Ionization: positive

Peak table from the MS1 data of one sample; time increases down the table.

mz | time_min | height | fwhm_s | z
518.986 | 1.00 | 2.2e1 | 4 | -
517.996 | 1.01 | 1.4e1 | 3 | -
495.009 | 1.01 | 3.5e1 | 6 | -
368.006 | 1.01 | 2.0e1 | 4 | -
321.952 | 1.07 | 2.6e1 | 2 | -
205.946 | 1.07 | 2.7e1 | 4 | -
185.012 | 1.07 | 2.0e1 | 2 | -
127.037 | 1.07 | 2.0e1 | 4 | -
116.064 | 1.07 | 8.1e0 | 4 | -
205.951 | 1.08 | 2.8e1 | 5 | -
543.123 | 1.09 | 6.3e1 | 5 | -
367.997 | 1.09 | 1.2e1 | 4 | -
362.996 | 1.10 | 3.7e1 | 5 | -
553.039 | 1.10 | 7.1e0 | 3 | -
322.969 | 1.11 | 3.5e1 | 3 | -
348.071 | 1.11 | 2.6e1 | 5 | -
139.033 | 1.11 | 1.4e1 | 5 | -
368.997 | 1.11 | 7.1e0 | 9 | -
361.991 | 1.12 | 1.8e1 | 5 | -
111.034 | 1.12 | 9.1e0 | 2 | -
130.048 | 1.12 | 2.8e1 | 10 | -
277.029 | 1.12 | 2.5e1 | 4 | -
127.035 | 1.13 | 1.8e1 | 10 | -
325.035 | 1.14 | 4.3e1 | 4 | -
276.115 | 1.15 | 3.3e1 | 3 | -
141.956 | 1.19 | 4.8e1 | 19 | -
193.926 | 1.19 | 1.1e1 | 5 | -
396.028 | 1.20 | 3.0e1 | 7 | -
143.955 | 1.21 | 1.0e1 | 3 | -
115.964 | 1.21 | 8.7e0 | 4 | -
277.100 | 1.23 | 2.4e1 | 4 | -
275.988 | 1.25 | 2.2e1 | 7 | -
130.963 | 1.26 | 2.5e1 | 8 | -
114.967 | 1.26 | 1.7e1 | 14 | -
130.050 | 1.28 | 2.0e1 | 5 | -
247.041 | 1.28 | 7.3e0 | 3 | -
277.028 | 1.29 | 3.8e1 | 4 | -
386.027 | 1.29 | 1.8e1 | 5 | -
169.991 | 1.29 | 1.5e1 | 2 | -
219.095 | 1.30 | 2.9e1 | 2 | -
337.081 | 1.30 | 1.7e1 | 2 | -
279.018 | 1.30 | 1.2e1 | 2 | -
158.962 | 1.31 | 3.7e1 | 10 | -
124.037 | 1.32 | 2.6e1 | 4 | -
163.094 | 1.32 | 8.5e0 | 6 | -
185.005 | 1.33 | 6.6e1 | 5 | -
193.923 | 1.33 | 9.1e0 | 5 | -
186.949 | 1.33 | 8.1e0 | 9 | -
128.949 | 1.34 | 2.8e1 | 8 | -
113.961 | 1.34 | 2.7e1 | 20 | -
143.960 | 1.34 | 9.7e0 | 4 | -
130.966 | 1.35 | 2.2e1 | 11 | -
143.029 | 1.35 | 1.7e1 | 4 | -
461.966 | 1.35 | 1.2e1 | 2 | -
275.991 | 1.35 | 1.0e1 | 3 | -
186.007 | 1.36 | 1.5e1 | 3 | -
150.049 | 1.36 | 1.0e1 | 4 | -
143.953 | 1.38 | 1.2e1 | 5 | -
158.958 | 1.39 | 3.1e1 | 5 | -
322.075 | 1.39 | 2.5e1 | 4 | -
134.040 | 1.39 | 8.1e0 | 3 | -
185.002 | 1.40 | 4.2e1 | 4 | -
449.965 | 1.40 | 1.1e1 | 4 | -
407.987 | 1.40 | 9.1e0 | 4 | -
131.030 | 1.40 | 9.1e0 | 5 | -
133.028 | 1.42 | 6.5e1 | 5 | -
104.050 | 1.42 | 2.7e1 | 5 | -
231.006 | 1.42 | 1.1e1 | 3 | -
381.067 | 1.43 | 2.6e1 | 4 | -
123.052 | 1.43 | 2.2e1 | 4 | -
130.046 | 1.43 | 1.0e1 | 3 | -
361.959 | 1.44 | 8.1e0 | 4 | -
432.986 | 1.45 | 1.2e1 | 4 | -
141.017 | 1.47 | 4.7e1 | 5 | -
320.137 | 1.47 | 1.2e1 | 5 | -
143.032 | 1.48 | 4.7e1 | 2 | -
185.008 | 1.48 | 2.3e1 | 6 | -
148.057 | 1.48 | 1.7e1 | 6 | -
222.056 | 1.49 | 6.6e1 | 4 | -
227.014 | 1.49 | 5.2e1 | 3 | -
462.982 | 1.49 | 4.4e1 | 4 | -
643.152 | 1.49 | 2.7e1 | 3 | -
409.015 | 1.50 | 2.9e1 | 3 | -
281.049 | 1.50 | 8.1e0 | 5 | -
157.011 | 1.51 | 5.6e1 | 4 | -
175.021 | 1.51 | 3.1e1 | 3 | -
442.970 | 1.51 | 3.0e1 | 4 | -
147.025 | 1.51 | 2.8e1 | 4 | -
514.108 | 1.51 | 1.5e1 | 4 | -
335.950 | 1.51 | 3.5e1 | 5 | -
201.950 | 1.51 | 2.7e1 | 6 | -
589.863 | 1.51 | 1.0e1 | 4 | -
229.154 | 1.52 | 5.3e1 | 4 | -
348.066 | 1.52 | 3.1e1 | 5 | -
335.939 | 1.52 | 2.3e1 | 4 | -
114.969 | 1.52 | 1.3e1 | 8 | -
264.959 | 1.52 | 1.2e1 | 3 | -
175.108 | 1.53 | 1.1e1 | 3 | -
256.128 | 1.56 | 3.2e1 | 6 | -
113.962 | 1.56 | 3.0e1 | 15 | -
130.966 | 1.58 | 2.8e1 | 7 | -
130.048 | 1.59 | 6.5e1 | 6 | -
514.106 | 1.59 | 1.1e1 | 5 | -
229.965 | 1.59 | 1.0e1 | 5 | -
145.925 | 1.60 | 1.2e1 | 6 | -
113.965 | 1.61 | 2.8e1 | 5 | -
228.967 | 1.62 | 2.5e1 | 4 | -
337.083 | 1.62 | 1.1e1 | 4 | -
145.953 | 1.62 | 8.2e0 | 3 | -
141.957 | 1.63 | 6.0e1 | 22 | -
211.961 | 1.63 | 1.3e1 | 3 | -
148.064 | 1.63 | 9.1e0 | 3 | -
124.043 | 1.67 | 3.4e1 | 7 | -
128.950 | 1.67 | 3.1e1 | 14 | -
121.061 | 1.67 | 2.3e1 | 5 | -
182.077 | 1.67 | 2.1e1 | 9 | -
322.586 | 1.68 | 3.7e1 | 3 | -
643.156 | 1.69 | 3.1e1 | 3 | -
182.081 | 1.69 | 2.0e1 | 5 | -
166.056 | 1.70 | 4.1e1 | 6 | -
127.037 | 1.71 | 1.4e1 | 5 | -
145.933 | 1.72 | 1.7e1 | 6 | -
121.065 | 1.73 | 2.2e1 | 4 | -
158.961 | 1.75 | 5.8e1 | 18 | -
514.118 | 1.80 | 5.4e1 | 3 | -
114.973 | 1.80 | 9.5e0 | 6 | -
145.930 | 1.81 | 1.8e1 | 7 | -
688.111 | 1.81 | 1.0e1 | 3 | -
330.057 | 1.83 | 3.9e1 | 4 | -
130.965 | 1.83 | 2.9e1 | 4 | 1
128.952 | 1.84 | 2.9e1 | 5 | -
117.933 | 1.84 | 9.1e0 | 3 | -
229.153 | 1.86 | 5.1e1 | 8 | -
409.084 | 1.87 | 3.4e1 | 5 | -
486.103 | 1.87 | 2.2e1 | 4 | -
540.118 | 1.87 | 1.1e1 | 4 | -
538.117 | 1.88 | 6.5e1 | 3 | -
666.060 | 1.88 | 5.7e1 | 5 | -
298.565 | 1.88 | 5.1e1 | 5 | -
119.045 | 1.88 | 3.5e1 | 2 | -
361.007 | 1.88 | 2.1e1 | 6 | -
357.068 | 1.88 | 1.4e1 | 3 | -
407.994 | 1.89 | 6.4e1 | 2 | -
298.562 | 1.89 | 4.4e1 | 3 | -
217.953 | 1.89 | 3.4e1 | 4 | -
152.058 | 1.89 | 2.2e1 | 4 | -
275.013 | 1.89 | 1.3e1 | 5 | -
139.024 | 1.89 | 8.8e0 | 8 | -
241.154 | 1.89 | 4.2e1 | 7 | -
152.052 | 1.89 | 1.8e1 | 4 | -
170.041 | 1.92 | 4.9e1 | 3 | -
189.120 | 1.92 | 1.3e1 | 3 | -
205.032 | 1.94 | 6.4e1 | 3 | -
169.012 | 1.94 | 3.8e1 | 5 | -
133.103 | 1.96 | 3.3e1 | 3 | -
121.065 | 1.97 | 1.7e1 | 4 | -
117.934 | 1.98 | 9.1e0 | 4 | -
219.134 | 2.00 | 2.1e1 | 2 | -
115.961 | 2.00 | 1.0e1 | 7 | -
307.578 | 2.00 | 1.0e1 | 3 | -
145.927 | 2.01 | 1.2e1 | 8 | -
182.961 | 2.02 | 9.1e0 | 4 | -
284.098 | 2.05 | 3.1e1 | 3 | -
116.065 | 2.05 | 1.6e1 | 4 | -
111.019 | 2.07 | 9.1e0 | 4 | -
241.152 | 2.11 | 1.7e1 | 2 | -
130.965 | 2.11 | 4.5e1 | 31 | -
112.958 | 2.11 | 1.3e1 | 8 | -
115.965 | 2.12 | 9.6e0 | 3 | -
186.957 | 2.13 | 2.0e1 | 6 | -
141.958 | 2.14 | 4.8e1 | 14 | -
128.949 | 2.16 | 3.9e1 | 16 | -
422.106 | 2.16 | 2.9e1 | 3 | -
139.022 | 2.16 | 8.1e0 | 5 | -
478.104 | 2.16 | 2.2e1 | 3 | -
114.971 | 2.16 | 1.8e1 | 5 | -
129.103 | 2.16 | 1.0e1 | 4 | -
130.005 | 2.16 | 8.1e0 | 2 | -
221.088 | 2.19 | 1.2e1 | 3 | -
568.121 | 2.21 | 2.3e1 | 3 | -
307.078 | 2.22 | 1.5e1 | 5 | -
128.952 | 2.22 | 4.2e1 | 5 | -
160.072 | 2.27 | 5.8e1 | 3 | -
158.002 | 2.27 | 1.3e1 | 5 | -
151.096 | 2.27 | 9.0e0 | 2 | -
128.949 | 2.27 | 4.5e1 | 10 | -
147.065 | 2.29 | 7.6e0 | 3 | -
141.055 | 2.30 | 1.8e1 | 4 | -
140.044 | 2.31 | 1.7e1 | 5 | -
132.102 | 2.33 | 8.1e0 | 2 | -
186.956 | 2.34 | 2.6e1 | 10 | -
139.034 | 2.35 | 1.4e1 | 3 | -
149.948 | 2.35 | 8.1e0 | 4 | -
115.965 | 2.37 | 8.5e0 | 3 | -
182.968 | 2.37 | 8.4e0 | 5 | -
215.134 | 2.38 | 1.4e1 | 6 | -
114.974 | 2.38 | 1.1e1 | 8 | -
350.078 | 2.40 | 1.6e1 | 3 | -
128.953 | 2.41 | 3.7e1 | 3 | -
162.025 | 2.41 | 8.6e0 | 4 | -
